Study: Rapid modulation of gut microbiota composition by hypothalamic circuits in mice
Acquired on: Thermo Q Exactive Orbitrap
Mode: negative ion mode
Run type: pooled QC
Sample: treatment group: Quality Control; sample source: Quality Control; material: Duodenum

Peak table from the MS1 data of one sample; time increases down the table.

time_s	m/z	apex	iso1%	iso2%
515	154.9997	6.5e5	-	-
515	140.9873	6.2e5	-	-
515	429.2354	5.1e5	-	-
515	344.1829	4.7e5	-	-
515	211.0288	4.2e5	-	-
515	145.0153	3.9e5	-	-
515	71.0139	3.5e5	-	-
515	454.2670	3.0e5	-	-
515	191.0205	3.0e5	-	-
515	451.2330	3.0e5	-	-
515	272.0621	2.9e5	-	-
515	324.1509	2.7e5	-	-
515	354.1261	2.6e5	-	-
515	512.2681	2.4e5	-	-
515	112.0529	2.2e5	-	-
515	147.0309	1.9e5	-	-
515	182.9826	1.8e5	-	-
515	197.0131	1.6e5	-	-
515	528.2376	1.6e5	-	-
515	182.0133	1.5e5	-	-
515	182.9809	1.5e5	-	-
515	557.3314	1.5e5	-	-
515	124.9927	1.5e5	-	-
515	435.2259	1.3e5	-	-
515	90.9981	1.3e5	-	-
515	457.2667	1.3e5	-	-
515	85.0300	1.2e5	-	-
515	356.1227	1.2e5	-	-
515	497.0753	1.1e5	-	-
515	530.3193	1.1e5	-	-
515	528.3026	9.4e4	-	-
515	90.9947	9.3e4	-	-
515	541.3343	8.8e4	-	-
515	447.2274	8.8e4	-	-
515	168.9821	7.1e4	-	-
515	72.9932	7.1e4	-	-
515	161.0104	6.2e4	-	-
515	343.1625	6.0e4	-	-
515	144.9930	5.7e4	-	-
515	138.0321	5.6e4	-	-
515	326.1093	5.4e4	-	-
515	121.0056	5.3e4	-	-
515	84.0096	5.3e4	-	-
515	128.9609	4.9e4	-	-
515	115.0413	3.8e4	-	-
518	68.9957	5.4e5	-	-
518	242.0520	4.9e5	-	-
518	233.0967	4.8e5	-	-
518	86.0000	4.6e5	-	-
518	482.2981	2.9e5	-	-
518	293.1505	2.8e5	-	-
518	190.9293	2.7e5	-	-
518	152.9874	2.5e5	-	-
518	133.0112	2.4e5	-	-
518	135.9721	2.3e5	-	-
518	442.2671	2.2e5	-	-
518	82.9546	2.0e5	-	-
518	327.0937	1.4e5	-	-
518	187.9425	1.3e5	-	-
518	236.0055	1.3e5	-	-
518	415.2030	1.1e5	-	-
518	502.2675	1.0e5	-	-
518	96.0099	8.0e4	-	-
518	124.9562	7.8e4	-	-
518	203.9373	5.5e4	-	-
518	109.0420	4.9e4	-	-
518	159.0673	4.8e4	-	-
518	144.0313	4.2e4	-	-
518	178.0519	3.8e4	-	-
521	468.2825	9.2e5	25	-
521	296.6170	5.4e5	-	-
521	224.0239	5.1e5	-	-
521	132.9931	4.1e5	-	-
521	443.2510	2.9e5	-	-
521	391.1990	2.1e5	-	-
521	80.9655	1.9e5	-	-
521	513.3035	1.5e5	-	-
521	605.3307	1.5e5	-	-
521	390.1706	1.4e5	-	-
521	522.2693	9.5e4	-	-
521	113.0006	5.9e4	-	-
521	145.0630	5.1e4	-	-
521	392.1825	5.0e4	-	-
521	173.0576	3.8e4	-	-
525	352.1647	9.2e5	-	-
525	294.6011	7.5e5	-	-
525	343.1988	7.1e5	-	-
525	237.1014	6.1e5	-	-
525	578.2470	2.3e5	-	-
525	413.2404	2.0e5	-	-
525	239.0984	1.7e5	-	-
525	90.9802	1.6e5	-	-
525	496.2734	1.5e5	-	-
525	182.9979	1.5e5	-	-
525	229.0062	1.2e5	-	-
525	398.1525	8.8e4	-	-
525	91.0157	8.5e4	-	-
525	117.0571	6.7e4	-	-
528	91.0278	2.7e5	-	-
528	289.6171	8.0e4	-	-
